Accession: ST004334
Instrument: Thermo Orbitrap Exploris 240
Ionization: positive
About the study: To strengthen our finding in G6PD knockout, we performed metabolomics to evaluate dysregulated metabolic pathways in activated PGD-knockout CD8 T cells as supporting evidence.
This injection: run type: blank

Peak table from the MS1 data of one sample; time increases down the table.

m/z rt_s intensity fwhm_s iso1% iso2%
177.112 416 1.3e5 10 - -
391.284 416 1.3e5 8 24 -
135.101 416 1.2e5 10 - -
277.105 416 1.0e5 10 - -
123.964 416 9.8e4 14 - -
564.359 416 8.9e4 7 23 -
283.171 416 8.3e4 8 - -
162.969 416 8.0e4 33 - -
212.149 416 8.0e4 7 - -
385.254 416 7.9e4 8 17 -
372.259 416 7.6e4 7 17 -
321.131 416 7.1e4 10 - -
422.195 416 6.1e4 8 - -
233.078 416 5.9e4 10 - -
175.985 416 5.5e4 8 - -
272.222 416 4.9e4 10 - -
365.157 416 4.7e4 10 - -
608.385 416 4.5e4 7 - -
252.053 416 4.4e4 25 - -
283.167 416 3.9e4 12 - -
393.209 416 3.9e4 8 - -
326.198 416 3.8e4 8 - -
158.012 416 3.8e4 20 - -
294.227 416 3.6e4 10 - -
168.123 416 3.6e4 10 - -
301.187 416 3.6e4 10 - -
142.035 416 3.4e4 12 - -
164.967 416 2.7e4 31 - -
207.159 416 2.6e4 12 - -
181.978 416 2.6e4 8 - -
429.280 416 2.6e4 8 - -
652.411 416 2.6e4 7 - -
138.992 416 2.5e4 8 - -
191.164 416 2.4e4 12 - -
324.158 416 2.3e4 7 - -
416.285 416 2.2e4 8 - -
275.089 416 2.1e4 29 - -
338.254 416 2.0e4 10 - -
186.943 416 2.0e4 16 - -
409.183 416 2.0e4 10 - -
420.331 416 2.0e4 8 - -
162.929 416 1.9e4 16 - -
268.212 416 1.9e4 7 - -
301.153 416 1.9e4 10 - -
178.122 416 1.9e4 14 - -
338.174 416 1.8e4 5 - -
248.070 416 1.8e4 25 - -
304.175 416 1.6e4 12 - -
254.051 416 1.6e4 23 - -
326.843 416 1.6e4 72 - -
373.199 416 1.6e4 8 - -
175.096 416 1.3e4 35 - -
177.980 416 1.3e4 8 - -
210.042 416 1.2e4 12 - -
332.188 416 1.2e4 70 - -
183.975 416 1.2e4 14 - -
438.379 416 1.1e4 10 - -
219.122 416 1.1e4 7 - -
312.238 416 1.1e4 7 - -
174.148 416 1.1e4 16 - -
254.160 416 1.0e4 8 - -
204.159 416 9.9e3 134 - -
221.138 416 9.6e3 12 - -
180.101 416 9.5e3 43 - -
227.906 416 9.3e3 51 - -
227.127 416 9.1e3 7 - -
131.070 416 8.9e3 41 - -
225.002 416 8.5e3 41 - -
122.980 416 8.3e3 64 - -
185.974 416 8.2e3 12 - -
424.363 416 7.9e3 10 - -
147.992 416 7.7e3 26 - -
183.077 416 7.5e3 136 - -
211.133 416 7.1e3 12 - -
209.138 416 6.7e3 18 - -
393.168 416 6.6e3 18 - -
124.087 418 1.0e5 14 - -
181.029 418 6.5e4 39 - -
272.138 418 6.5e4 18 - -
276.101 418 4.3e4 27 - -
195.118 418 4.2e4 15 - -
200.022 418 3.8e4 38 - -
273.122 418 3.1e4 9 - -
202.921 418 3.1e4 20 - -
318.263 418 3.1e4 9 - -
300.122 418 2.0e4 31 - -
239.130 418 1.9e4 12 - -
183.061 418 1.8e4 18 - -
237.944 418 1.8e4 42 - -
195.132 418 1.5e4 14 - -
346.204 418 1.4e4 66 - -
327.195 418 1.4e4 12 - -
154.907 418 1.3e4 22 - -
275.118 418 1.3e4 7 - -
360.222 418 1.2e4 12 - -
204.939 418 1.1e4 14 - -
275.109 418 1.1e4 29 - -
166.051 418 1.1e4 49 - -
346.160 418 9.5e3 40 - -
194.900 418 9.0e3 24 - -
195.134 418 8.1e3 18 - -
248.090 418 7.9e3 26 - -
218.895 418 7.8e3 22 - -
194.886 418 6.6e3 86 - -
146.117 419 5.9e4 7 - -
268.893 419 2.2e4 78 - -
169.133 419 1.6e4 14 - -
167.048 419 1.4e4 37 - -
374.857 419 1.2e4 24 - -
172.109 419 7.2e3 33 - -
165.051 421 1.4e5 44 - -
176.164 421 1.1e5 7 - -
124.024 423 9.0e4 34 - -
182.066 423 2.2e4 48 - -
300.216 423 1.9e4 35 - -
217.038 423 6.3e3 41 - -
254.960 423 5.6e3 41 - -
184.045 425 3.1e4 47 - -
158.996 425 2.1e4 30 - -
180.978 425 1.5e4 34 - -
138.968 425 1.1e4 36 - -
247.003 425 5.2e3 41 - -
334.918 425 4.6e3 39 - -
274.106 427 1.3e5 29 - -
157.017 427 6.2e4 27 - -
196.917 427 3.2e4 37 - -
156.138 427 2.6e4 10 - -
123.116 427 2.3e4 10 - -
241.154 427 1.5e4 66 - -
203.034 427 7.9e3 19 - -
167.033 427 7.7e3 19 - -
198.995 427 5.7e3 21 - -
218.011 427 5.3e3 27 - -
144.987 427 4.6e3 15 - -
121.966 429 1.4e5 89 - -
165.965 429 1.2e5 105 - -
167.964 429 8.0e4 95 - -
247.058 429 7.4e4 26 - -
175.001 429 6.9e4 21 - -
246.074 429 5.3e4 26 - -
159.970 429 5.1e4 29 - -
203.995 429 4.5e4 39 - -
176.996 429 1.9e4 32 - -
205.993 429 1.7e4 43 - -
216.016 429 1.5e4 37 - -
202.994 429 1.4e4 35 - -
180.994 429 1.0e4 39 - -
139.968 429 7.3e3 25 - -
131.961 429 6.6e3 23 - -
133.974 429 5.8e3 21 - -
201.060 429 4.5e3 23 - -
310.957 429 4.1e3 17 - -
206.992 431 9.5e4 60 6 51
195.118 431 2.3e4 12 - -
249.054 431 2.0e4 29 - -
222.010 431 2.0e4 62 - -
322.847 431 1.9e4 86 - -
224.007 431 1.1e4 29 - -
179.031 431 1.1e4 51 - -
179.995 431 7.9e3 21 - -
139.988 431 7.1e3 62 - -
226.887 431 6.0e3 64 - -
146.977 431 5.7e3 13 - -
146.984 431 5.7e3 23 - -
160.916 431 5.1e3 31 - -
199.007 431 4.6e3 8 - -
162.934 431 3.8e3 13 - -
226.005 433 8.2e3 95 - -
236.916 433 5.8e3 58 - -
262.981 433 5.8e3 31 - -
156.940 433 4.4e3 35 - -
229.904 433 4.1e3 25 - -
324.845 435 2.5e4 86 - -
182.991 435 4.6e3 14 - -
324.997 435 4.3e3 43 - -
140.990 435 4.2e3 27 - -
267.009 435 3.5e3 23 - -
339.874 436 1.3e4 68 - -
178.027 436 5.6e3 64 - -
251.944 436 5.1e3 47 - -
185.895 436 4.8e3 15 - -
201.999 436 4.6e3 14 - -
350.838 436 4.1e3 31 - -
195.135 436 4.0e3 14 - -
145.979 436 3.6e3 31 - -
289.127 438 5.8e3 53 - -
290.913 438 5.1e3 52 - -
236.917 438 5.1e3 17 - -
140.106 438 4.8e3 21 - -
158.985 438 4.7e3 64 - -
322.998 438 4.5e3 47 - -
386.918 438 4.0e3 19 - -
368.870 438 3.5e3 14 - -
252.940 440 1.3e5 70 3 -
341.872 440 1.8e4 68 - -
288.915 440 1.4e4 63 - -
286.918 440 1.2e4 64 - -
343.870 440 8.1e3 63 - -
238.944 440 8.1e3 44 - -
283.185 440 6.6e3 14 - -
